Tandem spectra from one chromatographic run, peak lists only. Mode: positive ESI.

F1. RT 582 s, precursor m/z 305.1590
[98.035,90]
[140.891,63]
[177.138,74]
[208.104,79]
[212.232,98]
[220.900,44]
[269.908,57]
[301.034,49]
[302.118,46]
[303.097,76]
[303.139,322]
[305.158,1000]

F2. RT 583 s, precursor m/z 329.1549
[90.973,49]
[97.064,48]
[106.909,71]
[118.965,60]
[149.136,35]
[207.112,49]
[208.121,68]
[215.176,55]
[227.070,42]
[230.893,46]
[254.004,40]
[265.085,53]
[282.272,62]
[283.148,227]
[288.744,60]
[293.010,33]
[306.700,49]
[306.904,73]
[327.190,115]
[329.158,1000]

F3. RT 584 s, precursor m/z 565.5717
[87.043,76]
[115.077,123]
[129.047,76]
[155.109,108]
[190.884,84]
[281.299,222]
[282.280,868]
[283.282,354]
[299.308,216]
[309.331,171]
[310.311,818]
[311.314,166]
[327.333,162]
[328.339,134]
[396.156,76]
[479.325,89]
[507.329,76]
[529.499,76]
[562.333,205]
[563.330,110]
[563.517,78]
[565.565,1000]

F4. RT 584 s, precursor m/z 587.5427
[81.030,40]
[87.046,55]
[96.084,44]
[117.091,36]
[154.132,40]
[157.119,68]
[167.104,43]
[174.999,46]
[203.127,36]
[261.078,47]
[309.845,36]
[310.310,63]
[379.881,39]
[409.192,36]
[415.117,40]
[438.813,36]
[492.093,37]
[546.014,40]
[585.418,60]
[585.861,37]
[585.905,47]
[587.548,1000]

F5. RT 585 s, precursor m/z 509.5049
[88.047,130]
[95.088,207]
[99.076,239]
[154.087,150]
[190.899,134]
[212.121,130]
[226.216,219]
[253.263,211]
[254.251,1000]
[255.246,211]
[271.273,300]
[281.298,150]
[282.280,713]
[283.173,154]
[283.278,162]
[337.728,178]
[342.048,121]
[415.927,154]
[438.194,121]
[489.797,134]
[494.496,130]
[509.507,781]

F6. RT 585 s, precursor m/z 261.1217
[81.068,683]
[88.075,683]
[117.070,610]
[121.065,805]
[164.925,683]
[189.055,488]
[194.981,927]
[210.890,659]
[220.846,659]
[224.208,1000]
[224.880,634]
[243.889,585]

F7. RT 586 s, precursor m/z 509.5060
[80.945,88]
[177.115,68]
[181.954,109]
[196.122,55]
[226.219,137]
[242.297,57]
[253.261,156]
[254.252,729]
[271.273,81]
[272.291,85]
[281.298,107]
[282.282,464]
[283.175,104]
[283.290,85]
[299.305,205]
[309.332,63]
[310.329,63]
[327.201,57]
[382.337,107]
[465.390,98]
[507.320,139]
[509.507,1000]

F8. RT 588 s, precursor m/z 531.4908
[85.100,55]
[90.969,63]
[131.086,52]
[137.008,59]
[153.129,54]
[175.025,63]
[182.872,52]
[190.972,55]
[209.000,69]
[245.794,48]
[275.152,71]
[280.985,57]
[339.148,57]
[360.991,69]
[362.730,65]
[485.816,63]
[489.778,50]
[504.342,52]
[507.339,54]
[513.408,71]
[529.385,99]
[531.487,1000]

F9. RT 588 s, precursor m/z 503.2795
[81.069,76]
[117.091,110]
[147.042,85]
[205.101,82]
[278.809,65]
[278.924,127]
[286.136,99]
[337.113,85]
[371.163,68]
[377.967,90]
[399.237,102]
[431.230,116]
[441.294,116]
[457.286,178]
[478.973,68]
[495.966,90]
[496.201,76]
[500.457,73]
[501.236,99]
[501.337,367]
[501.403,121]
[503.287,1000]

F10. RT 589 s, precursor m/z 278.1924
[84.085,131]
[105.067,76]
[117.070,456]
[123.025,70]
[149.021,61]
[155.088,145]
[173.144,93]
[180.089,76]
[189.064,67]
[191.085,105]
[203.081,84]
[205.100,160]
[207.115,47]
[217.101,87]
[218.110,58]
[219.058,70]
[222.123,52]
[229.900,81]
[233.125,140]
[233.183,70]
[235.911,47]
[278.189,1000]

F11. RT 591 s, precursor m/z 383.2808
[80.950,74]
[87.045,266]
[91.054,93]
[122.033,84]
[123.040,74]
[132.987,84]
[142.938,65]
[182.082,65]
[198.084,56]
[296.924,53]
[321.188,59]
[322.331,105]
[338.339,186]
[340.348,102]
[340.978,96]
[361.827,62]
[365.217,87]
[381.208,146]
[381.300,71]
[381.332,121]
[381.406,111]
[383.286,1000]

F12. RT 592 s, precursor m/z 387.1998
[80.947,65]
[112.082,29]
[142.125,28]
[173.113,41]
[220.940,19]
[221.146,37]
[225.107,27]
[250.084,48]
[296.136,19]
[323.047,45]
[329.176,20]
[335.816,27]
[341.196,98]
[343.805,19]
[344.949,52]
[371.192,34]
[371.231,38]
[385.121,48]
[385.215,33]
[385.259,350]
[387.197,1000]

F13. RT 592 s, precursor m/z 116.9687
[74.937,431]
[116.971,1000]

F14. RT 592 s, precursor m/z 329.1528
[127.095,417]
[133.083,383]
[138.090,567]
[140.982,350]
[158.962,367]
[162.904,417]
[171.115,317]
[225.114,367]
[230.889,483]
[259.880,383]
[265.893,517]
[267.891,533]
[275.027,450]
[281.886,333]
[283.163,383]
[285.158,467]
[297.755,550]
[307.204,467]
[309.186,350]
[327.180,483]
[327.215,1000]
[327.249,433]

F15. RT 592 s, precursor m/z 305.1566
[80.944,111]
[87.040,74]
[113.058,56]
[124.079,69]
[129.069,72]
[230.115,80]
[230.891,58]
[236.058,69]
[238.901,66]
[281.015,50]
[285.031,74]
[305.155,1000]

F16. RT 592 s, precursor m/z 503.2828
[121.026,51]
[132.990,66]
[177.164,70]
[190.905,60]
[198.095,88]
[247.021,56]
[253.071,82]
[274.261,58]
[279.877,56]
[284.297,64]
[315.125,66]
[333.109,56]
[337.012,56]
[359.153,58]
[375.013,64]
[408.311,74]
[457.278,234]
[458.267,64]
[464.170,58]
[501.340,171]
[501.382,93]
[503.285,1000]

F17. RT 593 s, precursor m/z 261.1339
[90.974,43]
[132.082,43]
[177.091,29]
[185.080,62]
[198.964,67]
[210.893,88]
[222.100,31]
[231.896,38]
[232.908,36]
[233.904,59]
[238.925,38]
[251.913,76]
[252.913,33]
[258.273,38]
[259.155,41]
[261.132,1000]

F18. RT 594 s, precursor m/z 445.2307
[143.086,185]
[183.877,162]
[190.123,208]
[205.143,208]
[206.875,177]
[247.093,254]
[293.854,300]
[324.987,254]
[336.110,169]
[341.193,162]
[353.184,231]
[361.025,162]
[378.832,223]
[399.238,1000]
[402.019,162]
[429.170,338]
[443.013,169]
[443.136,169]
[443.165,231]
[443.236,162]
[443.295,500]
[443.328,592]

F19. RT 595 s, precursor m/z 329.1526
[115.962,55]
[139.110,51]
[162.910,51]
[181.923,46]
[202.899,42]
[205.870,44]
[217.884,55]
[222.862,66]
[252.119,57]
[253.889,50]
[259.211,51]
[263.911,55]
[265.892,53]
[269.139,55]
[282.277,48]
[283.141,94]
[287.194,64]
[302.920,57]
[303.960,59]
[327.210,53]
[327.377,66]
[329.156,1000]

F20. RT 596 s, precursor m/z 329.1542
[113.096,65]
[123.120,40]
[127.076,67]
[128.079,61]
[163.001,40]
[165.111,67]
[196.887,48]
[217.881,50]
[220.048,42]
[228.951,59]
[230.877,63]
[263.888,65]
[265.892,55]
[280.907,109]
[284.020,52]
[288.002,99]
[293.180,40]
[305.911,42]
[310.233,54]
[317.192,69]
[327.154,42]
[329.156,1000]

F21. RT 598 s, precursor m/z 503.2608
[87.043,530]
[131.070,591]
[165.926,561]
[183.057,364]
[190.901,530]
[215.062,409]
[308.200,470]
[323.146,470]
[344.862,379]
[405.748,364]
[412.279,424]
[413.963,394]
[424.149,379]
[443.156,515]
[457.163,500]
[457.287,1000]
[467.385,515]
[474.195,379]
[475.285,985]
[501.246,485]
[501.326,909]
[501.366,864]

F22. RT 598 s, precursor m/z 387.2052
[111.074,31]
[127.978,35]
[133.084,43]
[143.956,35]
[161.099,29]
[187.025,28]
[205.109,35]
[213.053,30]
[218.005,35]
[225.122,40]
[234.041,37]
[319.226,33]
[319.933,38]
[332.213,31]
[336.015,45]
[340.350,49]
[341.191,96]
[373.241,33]
[385.257,183]
[385.294,213]
[385.336,35]
[387.200,1000]

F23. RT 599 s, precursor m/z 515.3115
[99.986,698]
[111.047,767]
[124.090,767]
[171.140,698]
[172.911,558]
[190.898,605]
[208.916,1000]
[218.071,628]
[239.149,813]
[243.190,651]
[256.267,883]
[276.996,721]
[305.827,581]
[307.890,605]
[329.160,628]
[339.122,907]
[343.137,767]
[382.995,558]
[412.842,674]
[513.205,907]
[513.287,558]
[513.347,605]

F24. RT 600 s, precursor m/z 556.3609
[80.948,432]
[87.044,419]
[175.955,135]
[176.139,149]
[203.129,667]
[206.896,153]
[225.047,207]
[226.048,198]
[303.223,176]
[306.814,149]
[319.217,149]
[327.199,162]
[371.099,590]
[372.103,185]
[374.188,158]
[535.002,234]
[539.340,167]
[553.268,158]
[553.347,572]
[553.851,567]
[554.427,1000]
[554.588,203]

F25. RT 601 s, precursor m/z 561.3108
[135.115,73]
[137.134,69]
[149.095,65]
[149.176,114]
[158.968,71]
[182.892,61]
[200.826,73]
[225.108,57]
[282.287,100]
[299.308,59]
[310.307,102]
[311.165,71]
[385.476,61]
[479.520,59]
[504.275,102]
[515.271,59]
[515.318,260]
[518.979,69]
[555.971,65]
[559.381,1000]
[559.515,918]
[559.719,61]

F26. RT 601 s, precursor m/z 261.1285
[126.972,51]
[127.072,47]
[163.968,43]
[190.872,47]
[192.900,45]
[201.026,47]
[206.121,64]
[210.881,49]
[217.859,66]
[238.885,39]
[244.886,51]
[246.065,33]
[246.225,55]
[247.056,35]
[251.904,58]
[261.128,1000]

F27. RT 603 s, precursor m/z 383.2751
[87.043,60]
[117.058,77]
[117.958,75]
[135.004,75]
[148.117,45]
[204.983,85]
[207.107,85]
[209.082,55]
[232.909,70]
[302.184,117]
[326.087,62]
[338.267,60]
[338.309,57]
[344.083,85]
[359.199,77]
[360.282,97]
[367.262,67]
[371.297,75]
[372.174,52]
[381.203,55]
[381.330,57]
[383.274,1000]

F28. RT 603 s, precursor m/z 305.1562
[80.950,108]
[85.099,82]
[90.975,79]
[113.061,90]
[170.155,87]
[181.068,95]
[190.955,47]
[196.126,45]
[220.908,47]
[249.111,71]
[262.893,74]
[264.015,100]
[286.186,55]
[289.120,58]
[303.090,53]
[303.141,61]
[305.153,1000]

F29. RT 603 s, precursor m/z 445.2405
[91.980,39]
[107.965,89]
[115.964,36]
[128.985,33]
[227.065,39]
[234.143,39]
[283.152,32]
[299.246,50]
[317.994,45]
[353.225,45]
[361.192,32]
[379.124,39]
[379.834,48]
[392.176,56]
[399.237,116]
[400.241,83]
[401.256,33]
[406.252,57]
[406.295,42]
[443.295,139]
[443.337,148]
[445.240,1000]

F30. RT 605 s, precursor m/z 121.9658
[83.057,105]
[99.950,73]
[109.034,67]
[121.965,1000]

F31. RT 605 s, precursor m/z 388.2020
[180.935,507]
[215.908,465]
[220.936,1000]
[243.281,338]
[283.138,845]
[284.161,268]
[307.862,324]
[323.951,240]
[341.211,423]
[357.897,338]
[372.232,338]
[386.217,451]
[386.264,564]
[386.303,845]

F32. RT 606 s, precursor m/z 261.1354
[137.096,68]
[178.161,73]
[185.176,64]
[193.131,78]
[194.012,86]
[206.117,71]
[210.889,76]
[214.896,66]
[219.875,68]
[228.896,144]
[230.886,64]
[233.897,81]
[238.879,59]
[243.878,54]
[244.192,39]
[246.103,83]
[256.899,59]
[261.133,1000]

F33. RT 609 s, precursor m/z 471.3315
[89.060,57]
[90.978,31]
[183.912,43]
[185.003,47]
[185.028,31]
[187.026,34]
[197.054,29]
[231.968,26]
[267.828,43]
[305.106,40]
[311.161,36]
[315.145,33]
[376.131,29]
[391.962,29]
[430.888,65]
[446.987,31]
[468.439,30]
[469.182,46]
[469.249,27]
[469.304,40]
[469.349,66]
[471.331,1000]

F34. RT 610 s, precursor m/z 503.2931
[104.992,47]
[144.079,81]
[168.075,45]
[188.904,53]
[203.124,57]
[272.183,72]
[292.064,70]
[337.858,55]
[338.967,47]
[407.163,53]
[414.909,47]
[431.857,42]
[457.265,57]
[462.162,64]
[465.013,45]
[466.519,38]
[467.190,38]
[485.364,66]
[500.985,34]
[501.356,127]
[503.287,1000]

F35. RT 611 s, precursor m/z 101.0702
[98.009,69]
[101.071,1000]

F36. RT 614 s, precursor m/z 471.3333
[90.982,1000]
[136.092,641]
[136.981,616]
[141.116,744]
[171.137,667]
[203.031,590]
[203.184,872]
[212.007,538]
[215.785,538]
[219.074,1000]
[298.199,538]
[342.767,616]
[400.999,667]
[408.029,641]
[410.197,616]
[423.333,769]
[424.332,538]
[424.803,641]
[427.233,974]
[429.211,590]
[469.194,846]
[469.312,821]

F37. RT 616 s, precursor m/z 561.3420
[87.047,151]
[90.975,60]
[153.978,51]
[185.070,51]
[190.904,66]
[203.136,60]
[226.977,68]
[254.940,53]
[282.298,57]
[299.285,64]
[310.304,81]
[327.329,60]
[330.294,60]
[353.220,53]
[403.177,68]
[495.260,64]
[509.405,64]
[511.853,51]
[515.316,81]
[516.021,59]
[559.376,1000]
[559.511,890]

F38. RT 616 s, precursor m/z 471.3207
[90.976,744]
[115.964,558]
[116.058,884]
[141.164,931]
[150.976,721]
[190.901,512]
[228.090,535]
[269.868,512]
[279.050,1000]
[285.817,628]
[304.986,558]
[305.876,721]
[311.225,651]
[336.126,535]
[354.166,605]
[358.239,744]
[369.238,535]
[405.151,628]
[468.390,675]
[468.450,535]
[469.252,675]
[469.342,907]

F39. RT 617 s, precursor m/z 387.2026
[80.949,30]
[89.058,42]
[149.130,50]
[163.096,30]
[207.104,40]
[233.913,62]
[253.182,72]
[269.851,30]
[283.267,37]
[299.183,77]
[304.987,55]
[321.201,33]
[336.900,40]
[341.189,84]
[342.209,35]
[368.983,38]
[370.330,47]
[385.170,84]
[385.228,69]
[385.261,373]
[385.290,370]
[387.201,1000]

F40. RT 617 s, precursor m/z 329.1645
[87.044,480]
[90.974,206]
[124.123,353]
[158.959,363]
[159.120,216]
[161.021,333]
[162.904,245]
[184.003,265]
[190.927,343]
[191.897,245]
[194.859,275]
[195.912,206]
[246.857,255]
[257.150,333]
[262.898,255]
[263.891,647]
[264.900,520]
[269.233,255]
[279.911,343]
[281.906,333]
[283.150,1000]
[327.250,245]

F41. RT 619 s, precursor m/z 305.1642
[113.061,147]
[138.912,65]
[184.881,77]
[236.909,75]
[281.962,33]
[303.143,63]
[305.160,1000]

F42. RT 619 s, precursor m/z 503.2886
[89.064,72]
[107.964,55]
[133.084,65]
[135.006,52]
[162.908,60]
[165.913,57]
[190.907,102]
[192.878,62]
[267.174,55]
[295.060,55]
[297.152,82]
[303.122,70]
[316.998,67]
[335.054,65]
[342.202,67]
[367.171,55]
[368.369,67]
[457.278,381]
[487.257,77]
[501.343,104]
[501.383,77]
[503.282,1000]

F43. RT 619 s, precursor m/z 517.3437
[135.169,41]
[174.964,49]
[180.856,33]
[188.911,42]
[190.902,62]
[283.081,39]
[290.829,49]
[293.143,36]
[337.191,33]
[400.173,54]
[426.284,39]
[438.958,38]
[447.305,55]
[469.365,52]
[472.945,36]
[499.579,54]
[506.389,42]
[514.361,36]
[514.556,51]
[515.064,54]
[515.355,1000]
[517.345,199]

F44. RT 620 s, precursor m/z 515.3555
[133.072,34]
[181.950,45]
[182.866,26]
[190.078,30]
[208.912,41]
[239.117,43]
[288.950,41]
[340.181,26]
[346.771,27]
[358.007,27]
[388.330,35]
[415.013,30]
[449.737,30]
[469.305,28]
[472.325,28]
[473.999,31]
[489.806,31]
[489.951,31]
[512.361,45]
[512.404,40]
[513.411,53]
[515.356,1000]

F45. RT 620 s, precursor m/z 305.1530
[80.948,217]
[90.974,101]
[158.952,60]
[169.124,62]
[218.888,76]
[226.121,57]
[227.123,76]
[229.913,98]
[253.929,98]
[264.966,76]
[303.140,141]
[303.254,79]
[305.157,1000]

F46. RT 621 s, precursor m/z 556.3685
[85.101,189]
[87.045,521]
[88.041,189]
[157.132,209]
[177.115,196]
[221.128,196]
[223.062,189]
[235.164,196]
[276.109,189]
[291.213,216]
[356.073,270]
[503.758,223]
[508.248,270]
[509.398,284]
[513.341,223]
[539.442,243]
[541.232,223]
[553.347,865]
[553.847,845]
[554.342,236]
[554.424,1000]
[556.371,750]

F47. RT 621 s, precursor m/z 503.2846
[100.084,50]
[117.094,45]
[164.906,47]
[175.033,32]
[176.057,38]
[234.185,62]
[266.850,51]
[266.975,38]
[311.034,36]
[316.033,33]
[343.174,45]
[371.171,39]
[387.292,42]
[399.232,54]
[412.227,45]
[438.481,178]
[457.231,33]
[457.280,45]
[458.284,42]
[485.348,38]
[501.339,72]
[503.281,1000]

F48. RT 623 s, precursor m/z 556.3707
[87.045,379]
[99.079,116]
[101.095,173]
[132.986,119]
[133.088,93]
[146.109,93]
[158.969,96]
[165.116,107]
[177.111,104]
[203.126,334]
[221.144,102]
[223.068,203]
[261.169,140]
[270.252,110]
[318.293,113]
[371.103,140]
[509.407,116]
[544.808,99]
[553.338,292]
[553.852,284]
[554.426,1000]
[556.378,367]

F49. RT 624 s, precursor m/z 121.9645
[85.073,39]
[92.041,36]
[121.965,1000]

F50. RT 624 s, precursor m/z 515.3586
[80.952,54]
[85.094,49]
[107.066,53]
[184.890,45]
[239.207,58]
[254.178,53]
[256.273,71]
[275.124,58]
[280.800,54]
[290.939,65]
[318.784,44]
[319.271,67]
[381.218,54]
[459.272,45]
[466.292,54]
[495.165,65]
[512.348,60]
[512.387,58]
[512.414,96]
[513.342,73]
[513.406,49]
[515.357,1000]

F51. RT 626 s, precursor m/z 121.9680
[92.902,52]
[94.063,76]
[103.958,79]
[105.069,120]
[121.966,1000]

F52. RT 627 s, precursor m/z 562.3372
[176.055,74]
[197.073,72]
[281.231,66]
[282.283,174]
[299.304,189]
[310.313,72]
[385.717,79]
[395.105,79]
[412.293,77]
[433.008,72]
[498.357,77]
[515.324,240]
[540.968,79]
[559.315,268]
[559.380,928]
[559.519,1000]
[559.867,170]
[560.274,128]
[560.315,70]
[560.389,736]
[560.518,530]
[562.329,404]

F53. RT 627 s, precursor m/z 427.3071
[85.099,53]
[90.981,65]
[157.100,40]
[171.140,40]
[188.071,50]
[202.118,50]
[226.956,71]
[241.074,43]
[246.887,43]
[334.857,38]
[359.241,45]
[360.977,50]
[361.209,40]
[370.956,36]
[379.975,38]
[384.949,36]
[387.201,59]
[411.093,36]
[424.368,46]
[425.224,71]
[425.273,64]
[427.301,1000]

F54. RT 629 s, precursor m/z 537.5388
[87.044,85]
[158.965,75]
[190.871,77]
[237.138,75]
[252.218,72]
[271.268,129]
[281.296,288]
[282.279,1000]
[283.281,90]
[283.308,98]
[291.078,75]
[299.302,234]
[318.799,121]
[332.188,77]
[381.331,72]
[415.181,69]
[489.806,144]
[496.986,87]
[500.316,105]
[517.002,90]
[535.334,80]
[537.540,671]

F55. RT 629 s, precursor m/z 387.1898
[115.964,126]
[117.960,162]
[139.091,138]
[148.053,156]
[158.887,192]
[162.013,114]
[190.900,114]
[210.057,132]
[217.048,126]
[220.934,138]
[243.097,246]
[253.893,132]
[254.196,120]
[265.091,126]
[312.118,132]
[318.244,198]
[341.192,389]
[341.211,389]
[342.212,246]
[371.212,174]
[384.288,120]
[385.263,1000]

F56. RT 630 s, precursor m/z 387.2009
[80.950,140]
[89.059,34]
[184.890,36]
[185.055,62]
[186.912,34]
[191.197,30]
[216.923,38]
[246.856,34]
[282.279,57]
[283.150,66]
[300.989,47]
[341.191,116]
[342.189,59]
[353.268,62]
[383.057,34]
[384.268,53]
[385.176,40]
[385.257,487]
[387.199,1000]

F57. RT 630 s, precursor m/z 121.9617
[82.038,86]
[121.965,1000]

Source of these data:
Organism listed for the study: Homo sapiens
Mass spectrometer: maXis
Study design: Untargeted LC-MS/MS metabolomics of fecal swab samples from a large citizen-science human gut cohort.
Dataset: AmericanGut3K dataset
Keywords: Fecal
